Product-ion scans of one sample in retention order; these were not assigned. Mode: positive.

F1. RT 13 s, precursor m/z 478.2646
(478.2642) 574
(434.2094) 287
(433.2067) 999
(389.1864) 71
(376.9941) 36
(252.2286) 33
(248.7601) 36
(217.1078) 257
(173.0831) 203
(156.0744) 112
(155.0700) 813
(122.8914) 32
(111.0450) 59
(84.1186) 34

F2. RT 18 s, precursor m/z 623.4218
(290.2148) 178
(289.2116) 999
(159.1208) 66
(158.1174) 724
(114.0915) 219

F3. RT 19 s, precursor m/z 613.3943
(290.2148) 150
(289.2116) 999
(159.1208) 68
(158.1173) 853
(114.0915) 271

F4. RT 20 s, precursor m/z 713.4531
(333.2380) 49
(290.2150) 37
(289.2116) 229
(203.1470) 31
(202.1435) 229
(177.1315) 90
(176.1280) 999
(158.1174) 165
(114.0915) 47

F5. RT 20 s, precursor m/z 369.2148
(369.2145) 186
(290.2150) 46
(289.2116) 305
(240.1171) 263
(239.1235) 131
(238.1201) 999
(203.1470) 28
(202.1435) 247
(196.0909) 27
(194.0941) 114
(177.1315) 68
(176.1280) 786
(159.1208) 25
(158.1174) 338
(153.1070) 72
(132.1019) 30
(114.0915) 155
(100.0759) 33

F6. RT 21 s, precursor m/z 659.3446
(329.1366) 20
(291.2170) 31
(290.2151) 247
(289.2118) 999
(176.1280) 54
(159.1210) 124
(158.1175) 946
(115.0949) 29
(114.0916) 350

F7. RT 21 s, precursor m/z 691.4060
(369.2148) 51
(290.2151) 169
(289.2118) 999
(238.1203) 65
(202.1436) 29
(176.1280) 77
(159.1208) 60
(158.1175) 716
(114.0916) 272

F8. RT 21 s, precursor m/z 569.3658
(290.2151) 166
(289.2118) 999
(246.1888) 33
(245.1857) 242
(159.1210) 64
(158.1175) 819
(115.0949) 51
(114.0916) 943

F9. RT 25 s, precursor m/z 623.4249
(290.2149) 169
(289.2119) 999
(289.1813) 46
(289.1678) 32
(159.1232) 59
(158.1175) 671
(114.0916) 228

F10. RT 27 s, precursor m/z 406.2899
(389.1884) 56
(290.2149) 202
(289.2118) 999
(217.1100) 26
(173.0825) 28
(159.1208) 106
(158.1175) 821
(155.0702) 55
(114.0915) 321

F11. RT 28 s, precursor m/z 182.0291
(175.0077) 26
(161.0091) 38
(160.0134) 104
(159.9691) 204
(159.0130) 999
(158.0167) 37
(156.9974) 78
(155.9745) 37
(144.9974) 153
(141.9586) 129
(132.9593) 22
(131.9742) 441
(130.9819) 229
(123.0916) 27
(116.9664) 174
(114.0916) 40
(113.9639) 838
(90.9481) 67

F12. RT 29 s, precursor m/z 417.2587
(417.2590) 323
(329.1425) 25
(289.2161) 75
(217.1092) 34
(210.1266) 79
(209.1055) 23
(193.0991) 69
(192.0780) 32
(175.0883) 24
(174.0862) 28
(173.0807) 523
(159.1229) 85
(158.1175) 999
(156.0756) 22
(155.0703) 216
(129.0556) 30
(114.0915) 631
(111.0444) 117

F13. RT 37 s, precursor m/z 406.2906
(389.1808) 77
(290.2151) 192
(289.2118) 999
(173.0825) 22
(159.1228) 64
(158.1174) 801
(155.0705) 116
(114.0916) 290

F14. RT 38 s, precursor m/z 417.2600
(308.1979) 39
(217.1092) 67
(210.1235) 908
(209.1062) 509
(193.0999) 606
(193.0816) 151
(192.0765) 999
(175.0865) 282
(174.0861) 37
(173.0808) 480
(159.1226) 67
(158.1175) 795
(155.0704) 240
(149.0724) 61
(129.0560) 41
(114.0915) 735
(111.0453) 75
(101.0611) 44

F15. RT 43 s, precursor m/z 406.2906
(389.1794) 79
(335.0485) 44
(290.2151) 217
(289.2118) 999
(263.0265) 57
(217.1090) 21
(173.0828) 38
(159.1213) 84
(158.1175) 798
(155.0703) 116
(114.0917) 260

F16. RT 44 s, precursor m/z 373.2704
(373.2694) 445
(329.1430) 37
(192.0782) 43
(173.0835) 24
(167.1248) 21
(159.1228) 92
(158.1197) 984
(155.0716) 24
(130.0952) 67
(129.0911) 999
(115.0963) 35
(114.0916) 760

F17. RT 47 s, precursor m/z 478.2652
(433.2143) 83
(362.9771) 52
(361.7944) 58
(272.1639) 70
(271.1549) 495
(228.9865) 56
(203.0258) 56
(176.1307) 213
(173.0818) 75
(158.1189) 195
(155.0721) 461
(155.0594) 103
(123.0919) 999
(119.8565) 50
(114.0922) 100

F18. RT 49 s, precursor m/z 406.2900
(389.1863) 50
(335.0500) 42
(290.2151) 200
(289.2117) 999
(289.1667) 32
(263.0222) 50
(173.0827) 32
(159.1211) 77
(158.1174) 781
(155.0701) 69
(129.0927) 30
(114.0915) 255

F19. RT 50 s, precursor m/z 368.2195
(368.2176) 999
(293.0529) 63
(289.2153) 48
(262.0430) 26
(241.0213) 38
(238.1244) 233
(220.1570) 29
(202.1469) 27
(197.0317) 120
(193.0971) 287
(176.1280) 172
(158.1180) 140
(153.1093) 87
(149.0724) 25
(145.1112) 29
(132.1031) 28
(114.0916) 265
(100.0770) 26

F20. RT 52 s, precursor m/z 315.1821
(255.0808) 64
(216.1228) 319
(193.0969) 190
(186.1487) 129
(176.0916) 90
(175.0867) 88
(167.1177) 324
(159.0650) 83
(158.1176) 462
(149.1093) 51
(149.0728) 157
(124.0955) 107
(123.0918) 999
(122.0854) 57
(116.1071) 76
(114.0916) 451
(106.0653) 69
(102.0917) 130

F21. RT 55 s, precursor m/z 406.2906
(389.1806) 64
(290.2150) 190
(289.2117) 999
(173.0830) 40
(159.1210) 85
(158.1175) 835
(155.0703) 75
(114.0916) 287

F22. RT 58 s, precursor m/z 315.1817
(216.1228) 384
(193.0972) 286
(186.1486) 114
(176.0917) 106
(175.0868) 109
(167.1177) 436
(159.0650) 80
(158.1175) 374
(149.1073) 72
(149.0729) 69
(140.1069) 59
(124.0955) 79
(123.1182) 64
(123.0918) 999
(116.1086) 54
(114.0916) 373
(106.0666) 54
(102.0917) 174

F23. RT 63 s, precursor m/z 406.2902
(390.1886) 21
(389.1877) 143
(290.2155) 155
(289.2117) 999
(173.0831) 68
(159.1220) 48
(158.1174) 680
(155.0723) 165
(114.0916) 266

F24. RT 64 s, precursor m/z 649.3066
(516.9446) 55
(420.3919) 62
(304.6704) 59
(286.2284) 62
(263.9400) 49
(217.1106) 243
(201.2424) 54
(178.0899) 52
(173.0832) 187
(155.0702) 999
(111.0452) 89
(105.1438) 42

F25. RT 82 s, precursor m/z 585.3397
(585.3399) 404
(402.0979) 30
(342.1693) 43
(341.1667) 406
(245.1888) 58
(220.0818) 44
(219.0764) 341
(199.0598) 26
(194.1027) 34
(193.0998) 172
(159.1224) 61
(158.1175) 999
(149.0730) 28
(123.0934) 181
(114.0917) 430
(83.8874) 26

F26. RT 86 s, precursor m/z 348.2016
(348.2026) 406
(321.1959) 26
(301.2096) 27
(259.2904) 28
(217.1105) 29
(173.0819) 58
(159.1216) 26
(158.1191) 30
(155.0724) 140
(115.0957) 83
(114.0915) 999
(111.0451) 43

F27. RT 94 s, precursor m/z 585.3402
(585.3382) 260
(342.1641) 129
(341.1602) 421
(245.1891) 63
(220.0825) 30
(219.0762) 322
(193.0975) 147
(159.1233) 78
(158.1175) 999
(149.0725) 27
(123.0921) 127
(114.0917) 358

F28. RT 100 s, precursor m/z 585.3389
(585.3386) 360
(342.1631) 120
(341.1606) 521
(245.1897) 61
(219.0763) 339
(193.0969) 145
(159.1210) 91
(158.1174) 999
(149.0729) 73
(123.0920) 95
(114.0916) 412

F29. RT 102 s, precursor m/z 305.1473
(289.2163) 168
(253.8846) 138
(219.0793) 263
(217.1104) 68
(215.9028) 50
(203.1499) 146
(202.1438) 999
(175.0880) 45
(174.1151) 537
(173.0817) 90
(158.1175) 675
(157.0859) 47
(155.0720) 208
(130.0872) 68
(114.0916) 687
(112.0768) 58
(111.0450) 44
(100.0770) 207

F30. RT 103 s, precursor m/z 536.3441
(536.3444) 374
(464.2601) 27
(463.2622) 36
(454.7159) 25
(348.3917) 23
(302.1531) 25
(293.9859) 24
(293.1728) 113
(292.1702) 282
(268.7526) 24
(260.7885) 25
(245.1892) 92
(220.0830) 134
(219.0762) 936
(163.8268) 25
(159.1231) 95
(158.1175) 999
(114.0915) 430

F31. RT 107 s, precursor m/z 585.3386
(585.3372) 299
(342.1634) 115
(341.1604) 392
(305.1467) 610
(245.1854) 58
(220.0830) 42
(219.0761) 307
(202.1085) 24
(193.0970) 206
(159.1212) 87
(158.1175) 999
(149.0711) 71
(123.0919) 100
(114.0916) 398

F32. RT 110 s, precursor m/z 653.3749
(653.3742) 310
(409.1975) 48
(303.1332) 20
(193.0969) 65
(176.0905) 37
(175.0863) 290
(173.0809) 38
(159.1210) 102
(158.1174) 999
(155.0701) 76
(115.0947) 25
(114.0915) 374

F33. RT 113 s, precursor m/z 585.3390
(585.3388) 304
(342.1635) 97
(341.1605) 417
(305.1469) 60
(245.1853) 54
(220.0799) 40
(219.0762) 320
(193.0970) 193
(159.1209) 92
(158.1175) 999
(149.0710) 80
(123.0917) 109
(114.0916) 375

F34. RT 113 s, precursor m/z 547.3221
(547.3221) 290
(304.1482) 33
(303.1434) 161
(159.1210) 95
(158.1175) 999
(156.0734) 33
(155.0703) 299
(115.0949) 23
(114.0916) 423
(111.0442) 20
(87.0445) 114

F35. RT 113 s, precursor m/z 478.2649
(478.2684) 72
(434.2246) 47
(433.2165) 256
(381.8162) 53
(369.4184) 48
(289.0400) 70
(288.0298) 58
(258.1072) 80
(257.0995) 999
(173.0823) 60
(158.1193) 228
(155.0704) 402
(140.0693) 79
(114.0930) 294

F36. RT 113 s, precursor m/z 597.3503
(597.3497) 346
(354.1807) 26
(353.1702) 125
(277.1182) 71
(245.1855) 109
(238.0943) 34
(237.0868) 228
(220.0796) 51
(219.0763) 312
(193.0999) 40
(193.0628) 28
(175.0525) 50
(159.1209) 88
(158.1175) 999
(115.0962) 27
(114.0916) 387

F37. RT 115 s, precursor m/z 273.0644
(273.0642) 906
(255.0543) 60
(214.0585) 74
(188.0793) 56
(181.0382) 305
(170.1539) 64
(164.0309) 60
(163.0276) 999
(158.1175) 320
(155.0701) 98
(145.0172) 85
(142.1225) 57
(137.0120) 109
(126.0914) 92
(119.0017) 225
(114.0916) 367
(100.9913) 76
(87.0446) 210

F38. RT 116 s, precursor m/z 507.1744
(507.1751) 26
(292.0786) 55
(291.0748) 413
(274.0944) 30
(274.0667) 111
(273.0641) 999
(255.0577) 23
(181.0382) 51
(163.0276) 227
(158.1175) 27
(145.0192) 27
(119.0029) 22
(114.0929) 34

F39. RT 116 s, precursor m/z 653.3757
(653.3748) 321
(409.1964) 59
(303.1381) 30
(222.1596) 62
(219.1160) 25
(193.0972) 59
(176.0925) 36
(175.0865) 280
(173.0807) 52
(159.1208) 72
(158.1174) 999
(155.0701) 100
(149.0727) 29
(115.0960) 28
(114.0915) 407

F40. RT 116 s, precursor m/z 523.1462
(307.0509) 31
(306.0446) 40
(301.1292) 23
(291.0791) 40
(291.0424) 63
(290.0388) 157
(289.0363) 999
(289.0058) 40
(288.9911) 37
(288.0284) 192
(273.0648) 81
(271.0264) 125
(257.1034) 40
(179.0001) 242
(163.0296) 30
(114.0929) 31

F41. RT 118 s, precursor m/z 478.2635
(433.2158) 243
(433.1605) 45
(258.1064) 181
(257.0994) 999
(244.1453) 48
(217.1107) 40
(191.9669) 38
(173.0829) 70
(158.1192) 90
(156.0757) 45
(155.8469) 40
(155.0726) 255
(114.0929) 164
(111.0453) 41
(94.0167) 37

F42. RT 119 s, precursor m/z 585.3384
(342.1636) 125
(341.1605) 452
(341.1210) 20
(245.1857) 66
(220.0798) 39
(219.0762) 296
(202.1103) 32
(194.1030) 23
(193.0970) 194
(159.1212) 88
(158.1175) 999
(149.0729) 91
(123.0917) 93
(114.0916) 357
(102.0928) 83

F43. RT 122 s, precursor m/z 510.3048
(289.1519) 145
(245.1448) 149
(244.1418) 999
(244.1175) 60
(158.1198) 70
(114.0924) 31

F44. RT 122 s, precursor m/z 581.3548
(581.3538) 416
(337.1758) 55
(319.1645) 65
(245.1858) 107
(238.0902) 96
(237.0867) 707
(219.0761) 77
(193.0969) 65
(193.0608) 101
(175.0500) 50
(159.1210) 97
(158.1174) 999
(115.0950) 28
(114.0915) 378
(83.0861) 23

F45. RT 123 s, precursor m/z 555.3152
(291.1352) 25
(290.1550) 181
(289.1518) 999
(189.0632) 56
(145.0735) 133

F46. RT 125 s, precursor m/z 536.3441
(536.3439) 364
(463.2569) 27
(293.1681) 71
(292.1653) 376
(289.1519) 22
(245.1855) 73
(220.0797) 123
(219.0762) 919
(175.0504) 26
(159.1212) 87
(158.1175) 999
(115.0949) 29
(114.0915) 353

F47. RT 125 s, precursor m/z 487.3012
(487.3006) 288
(244.1255) 25
(243.1224) 137
(173.0806) 36
(159.1209) 102
(158.1175) 999
(155.0701) 130
(115.0949) 29
(114.0916) 423
(83.0860) 50

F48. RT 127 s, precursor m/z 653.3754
(653.3749) 316
(409.1967) 61
(303.1335) 34
(219.1127) 23
(193.0969) 56
(176.0900) 29
(175.0865) 295
(173.0811) 41
(159.1210) 87
(158.1175) 999
(155.0701) 83
(114.0916) 400
(111.0444) 22

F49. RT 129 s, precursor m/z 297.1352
(297.1339) 55
(261.1326) 83
(255.1338) 74
(236.1026) 68
(219.0761) 90
(217.1068) 56
(193.0970) 83
(192.0765) 247
(173.0807) 149
(167.1064) 90
(158.1174) 89
(155.0700) 89
(150.0746) 82
(149.0709) 999
(123.0918) 149
(114.0915) 150
(107.0704) 79
(89.0601) 84

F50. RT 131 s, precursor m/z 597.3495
(597.3489) 344
(354.1736) 55
(353.1699) 217
(277.1175) 81
(245.1855) 87
(238.0903) 25
(237.0868) 186
(220.0803) 32
(219.0761) 322
(216.1228) 22
(193.0975) 36
(193.0605) 52
(175.0498) 34
(159.1210) 97
(158.1174) 999
(115.0949) 27
(114.0915) 408
(84.0812) 22

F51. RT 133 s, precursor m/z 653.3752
(653.3751) 358
(409.1964) 54
(303.1331) 26
(219.1115) 21
(193.0968) 66
(176.0898) 36
(175.0865) 310
(173.0809) 44
(159.1209) 92
(158.1175) 999
(155.0703) 57
(115.0945) 27
(114.0916) 396
(111.0442) 26

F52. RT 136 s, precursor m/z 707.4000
(707.3955) 338
(426.1823) 49
(425.1792) 164
(229.1063) 36
(217.1060) 32
(185.0813) 33
(173.0810) 101
(159.1208) 93
(158.1175) 999
(155.0701) 185
(129.0545) 36
(115.0947) 29
(114.0916) 421
(111.0443) 61
(101.0601) 20

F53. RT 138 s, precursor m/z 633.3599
(633.3589) 298
(389.1803) 115
(345.1537) 21
(217.1064) 38
(173.0806) 117
(159.1209) 91
(158.1175) 999
(156.0738) 26
(155.0702) 297
(115.0947) 26
(114.0916) 385
(111.0442) 40

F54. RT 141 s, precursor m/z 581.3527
(581.3536) 351
(337.1752) 82
(319.1649) 82
(319.0703) 39
(301.0589) 82
(245.1855) 95
(238.0901) 67
(237.0867) 619
(219.0755) 52
(193.0967) 74
(193.0607) 147
(175.0501) 44
(159.1209) 87
(158.1174) 999
(114.0916) 367
(83.0860) 31

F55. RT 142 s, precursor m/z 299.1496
(299.1489) 32
(273.0642) 28
(229.0383) 29
(203.0226) 29
(185.0120) 21
(163.0275) 28
(159.0328) 22
(158.1175) 38
(152.0901) 23
(151.0865) 286
(149.0708) 39
(124.0952) 87
(124.0759) 29
(123.0918) 999
(114.0915) 51
(108.0684) 53
(106.0654) 69
(84.9601) 24

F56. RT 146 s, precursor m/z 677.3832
(677.3843) 275
(434.2094) 22
(433.2065) 80
(389.1804) 24
(217.1068) 56
(173.0806) 77
(159.1208) 91
(158.1174) 999
(156.0734) 29
(155.0701) 324
(115.0949) 27
(114.0915) 413
(111.0442) 41

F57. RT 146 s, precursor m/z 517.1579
(320.0730) 53
(319.0696) 344
(302.0624) 143
(301.0591) 999
(273.0644) 32
(229.0383) 23
(203.0227) 21

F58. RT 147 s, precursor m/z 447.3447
(319.0698) 332
(302.0682) 47
(301.0590) 999
(273.0646) 58
(229.0418) 37
(193.0971) 92
(167.1199) 35
(163.0299) 33
(158.1194) 49
(155.0705) 72
(149.0709) 127
(123.0934) 85
(114.0919) 58
(103.0766) 44
(89.0612) 36

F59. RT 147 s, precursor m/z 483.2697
(250.1627) 24
(249.1594) 122
(193.0969) 32
(168.0849) 101
(167.0814) 999
(149.0708) 132
(123.0917) 20
(121.0761) 28
(83.0861) 201

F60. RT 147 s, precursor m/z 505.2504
(309.0409) 53
(291.0358) 26
(290.1552) 51
(289.1520) 235
(240.0922) 118
(239.0888) 999
(158.1175) 85
(155.0703) 24
(145.0738) 43
(123.0933) 25
(114.0916) 32

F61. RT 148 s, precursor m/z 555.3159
(290.1550) 172
(289.1518) 999
(289.1215) 49
(289.1075) 34
(288.1680) 28
(189.0633) 46
(145.0736) 134

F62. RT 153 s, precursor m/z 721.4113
(721.4107) 301
(477.2324) 43
(389.1800) 27
(217.1068) 52
(173.0807) 77
(159.1209) 93
(158.1174) 999
(156.0736) 25
(155.0702) 298
(115.0949) 25
(114.0916) 390
(111.0443) 47

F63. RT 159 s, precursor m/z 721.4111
(721.4104) 306
(477.2321) 39
(389.1796) 26
(217.1067) 52
(173.0806) 81
(159.1209) 90
(158.1174) 999
(156.0736) 26
(155.0701) 294
(115.0949) 28
(114.0915) 406
(111.0442) 41

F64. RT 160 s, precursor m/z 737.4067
(737.4069) 146
(635.3453) 252
(634.3424) 719
(477.2327) 117
(389.1877) 93
(217.1066) 159
(175.1160) 93
(174.1123) 930
(173.0806) 274
(158.1176) 95
(156.1017) 77
(156.0737) 93
(155.0701) 999
(130.0863) 267
(114.0929) 140
(112.0759) 232
(111.0456) 138
(100.0760) 422

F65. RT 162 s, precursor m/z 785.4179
(785.4167) 293
(541.2395) 28
(325.1388) 44
(281.1124) 21
(263.1030) 21
(261.1331) 39
(220.0791) 21
(219.0762) 154
(217.1068) 42
(173.0810) 66
(159.1210) 82
(158.1175) 999
(155.0702) 149
(115.0949) 28
(114.0916) 404
(111.0442) 25

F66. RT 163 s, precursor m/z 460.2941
(460.2938) 52
(397.2255) 74
(314.1616) 53
(297.1400) 43
(271.1550) 79
(235.0991) 75
(191.0762) 140
(179.0732) 132
(158.1196) 83
(149.0729) 108
(147.1015) 322
(147.0471) 183
(135.0473) 109
(123.0918) 392
(114.0916) 466
(104.0790) 73
(103.0757) 999
(89.0611) 44

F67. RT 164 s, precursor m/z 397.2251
(191.0729) 52
(165.0580) 36
(158.1174) 91
(155.0724) 41
(149.0710) 85
(147.1014) 126
(147.0471) 184
(145.0683) 37
(135.0473) 80
(123.0918) 119
(121.0318) 45
(114.0916) 98
(111.0456) 35
(109.0319) 81
(104.0791) 42
(103.0757) 999
(95.0163) 189
(89.0611) 33

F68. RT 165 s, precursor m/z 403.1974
(403.1937) 42
(297.1341) 105
(256.1374) 25
(255.1335) 141
(219.0762) 61
(193.0970) 118
(167.0814) 65
(158.1175) 81
(155.0699) 30
(150.0745) 93
(149.0709) 899
(124.0952) 85
(123.0918) 999
(114.0915) 95
(108.0683) 51
(107.0705) 79
(106.0656) 41
(89.0602) 76

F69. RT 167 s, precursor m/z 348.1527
(348.1530) 999
(333.1543) 26
(331.1254) 24
(233.0723) 53
(232.0691) 421
(217.1068) 63
(214.0586) 30
(189.0827) 17
(188.0793) 191
(175.0450) 56
(173.0807) 33
(158.1177) 24
(157.0835) 23
(155.0703) 32
(123.0916) 24
(114.0916) 62
(111.0443) 22
(89.0603) 15

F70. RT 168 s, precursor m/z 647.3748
(647.3746) 313
(404.1988) 30
(403.1956) 122
(369.1360) 22
(369.0562) 24
(367.0698) 35
(366.0686) 34
(365.0653) 26
(191.0225) 49
(187.0964) 78
(163.0276) 45
(159.1210) 92
(158.1175) 999
(156.0737) 33
(155.0702) 396
(115.0949) 31
(114.0916) 404
(111.0443) 51

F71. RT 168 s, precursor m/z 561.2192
(282.1161) 61
(281.1129) 376
(238.0901) 78
(237.0867) 565
(220.0795) 139
(219.0762) 999
(194.1006) 27
(193.0970) 217
(193.0608) 57
(175.0501) 70
(149.0709) 23
(147.0550) 34
(107.0706) 452
(89.0602) 240

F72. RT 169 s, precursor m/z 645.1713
(384.0793) 36
(383.0759) 198
(366.0685) 180
(365.0653) 999
(209.0331) 180
(192.0259) 61
(191.0226) 956
(181.0381) 183
(164.0312) 35
(163.0276) 654
(158.1175) 95
(155.0703) 29
(145.0169) 67
(137.0121) 38
(119.0018) 68
(114.0916) 40
(100.9912) 22
(84.9600) 31

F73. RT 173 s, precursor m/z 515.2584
(515.2593) 487
(409.1967) 247
(303.1340) 110
(299.1598) 185
(261.1331) 218
(237.1230) 341
(217.1069) 728
(194.1004) 118
(193.0970) 999
(176.0901) 103
(175.0864) 765
(173.0807) 578
(158.1175) 254
(155.0702) 646
(129.0561) 94
(114.0915) 186
(111.0443) 291
(89.0602) 134

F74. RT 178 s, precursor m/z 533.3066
(533.3057) 231
(386.2466) 30
(385.2427) 151
(194.1006) 118
(193.0970) 999
(177.1120) 147
(175.0859) 70
(158.1177) 28
(149.0708) 142
(148.1049) 35
(147.1014) 360
(133.0859) 446
(114.0915) 41
(107.0703) 29
(104.0790) 63
(103.0757) 994
(89.0602) 652
(87.0445) 43

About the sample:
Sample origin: Homo sapiens
Mass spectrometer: Q Exactive
Preparation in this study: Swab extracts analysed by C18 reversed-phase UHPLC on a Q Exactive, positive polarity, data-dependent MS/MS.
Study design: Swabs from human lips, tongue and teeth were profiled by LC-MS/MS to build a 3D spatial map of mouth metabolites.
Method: C18 RP-UHPLC, Q Exactive, positive mode
Material: mouth swab
Data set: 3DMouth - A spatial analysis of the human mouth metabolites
